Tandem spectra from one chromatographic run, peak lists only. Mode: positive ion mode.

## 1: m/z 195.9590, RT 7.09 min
81.0338; 22 | 81.0702; 34 | 91.0544; 34 | 93.0701; 74 | 115.9642; 28 | 135.0440; 37 | 136.0477; 103 | 137.0478; 45 | 138.0663; 68 | 150.0914; 33 | 154.9318; 48 | 172.9427; 586 | 178.0864; 27 | 185.9576; 21 | 190.9535; 1000 | 190.9849; 59 | 192.9654; 40 | 195.9589; 64

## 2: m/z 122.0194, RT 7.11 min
70.0131; 16 | 78.9974; 50 | 79.0182; 70 | 80.9454; 36 | 88.0234; 54 | 94.0653; 16 | 97.0078; 366 | 98.9559; 14 | 99.0036; 48 | 104.0088; 17 | 105.0700; 8 | 116.9663; 296 | 120.0238; 15 | 122.0194; 1000

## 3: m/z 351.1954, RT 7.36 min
83.0657; 57 | 86.0965; 391 | 96.9954; 114 | 112.0760; 289 | 140.0708; 92 | 168.1024; 571 | 179.0363; 54 | 195.0656; 61 | 306.1362; 894 | 325.1436; 63 | 351.1953; 1000

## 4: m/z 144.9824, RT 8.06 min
71.0496; 102 | 78.9973; 22 | 81.0338; 42 | 85.0287; 46 | 97.0078; 157 | 99.0442; 405 | 100.0758; 86 | 103.9556; 74 | 117.0700; 32 | 121.9663; 1000 | 122.0194; 927 | 127.0391; 96 | 144.9825; 30

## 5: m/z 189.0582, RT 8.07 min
83.0496; 30 | 86.0968; 29 | 96.9954; 101 | 129.0552; 26 | 137.0269; 41 | 165.0218; 1000 | 174.0790; 73

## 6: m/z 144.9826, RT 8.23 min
71.0496; 85 | 81.0338; 39 | 85.0286; 39 | 97.0078; 150 | 99.0443; 328 | 100.0759; 81 | 103.9557; 69 | 117.0700; 25 | 121.9664; 1000 | 122.0195; 908 | 127.0392; 68 | 144.9825; 42

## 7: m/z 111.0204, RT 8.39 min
79.0182; 34 | 83.0494; 78 | 87.0043; 23 | 88.0045; 1000 | 89.0021; 23 | 93.0702; 20 | 97.0098; 697 | 106.0150; 36

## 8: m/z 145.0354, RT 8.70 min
71.0495; 42 | 81.0335; 20 | 85.0287; 26 | 97.0078; 109 | 99.0442; 185 | 100.0758; 80 | 103.9556; 73 | 117.0699; 28 | 121.9663; 1000 | 122.0194; 637 | 127.0392; 37 | 145.0356; 23

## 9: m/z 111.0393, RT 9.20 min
79.0182; 22 | 83.0494; 29 | 87.0042; 28 | 88.0044; 1000 | 89.0019; 30 | 93.0700; 26 | 97.0097; 698 | 106.0150; 44

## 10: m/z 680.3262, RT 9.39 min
79.0543; 9 | 87.0442; 10 | 89.0600; 16 | 94.0654; 13 | 95.0492; 11 | 103.0392; 139 | 107.0490; 12 | 133.0860; 14 | 138.0912; 56 | 147.0653; 11 | 217.1230; 13 | 247.1305; 319 | 299.0544; 14 | 325.1256; 249 | 340.1382; 40 | 368.1309; 11 | 430.2204; 18 | 592.2736; 453 | 680.3265; 1000

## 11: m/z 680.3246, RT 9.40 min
79.0541; 11 | 85.0287; 9 | 87.9581; 8 | 89.0598; 12 | 93.0699; 13 | 94.0652; 17 | 103.0390; 111 | 107.0489; 14 | 113.0592; 14 | 117.0698; 10 | 138.0916; 59 | 147.0661; 11 | 247.1306; 253 | 325.1254; 182 | 340.1373; 36 | 349.8875; 9 | 368.1327; 15 | 379.8896; 9 | 412.2064; 12 | 430.2219; 21 | 592.2736; 348 | 680.3261; 1000

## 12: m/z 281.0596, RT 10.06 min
81.0701; 34 | 95.0856; 45 | 105.0336; 29 | 109.1016; 30 | 121.1016; 28 | 123.0806; 34 | 173.0277; 97 | 191.0382; 487 | 205.0176; 43 | 209.0491; 99 | 217.0180; 42 | 223.0285; 111 | 223.0945; 55 | 235.0281; 1000 | 253.0387; 673 | 258.0451; 83 | 276.0541; 45

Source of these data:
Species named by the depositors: Solanum lycopersicum
MS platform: Q Exactive
Study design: Untargeted LC-MS profiling of tomato (Solanum lycopersicum) tissues, seedlings, soil and endophytic fungi (Ampelomyces, Penicillium). The design compares plant parts and seedling stages.
Sample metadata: extract: methanol-water (1:1); method: Scherzo column, positive ESI, Q Exactive; material: soil
Dataset: Tomato Endophyte Positive Mode
Accession: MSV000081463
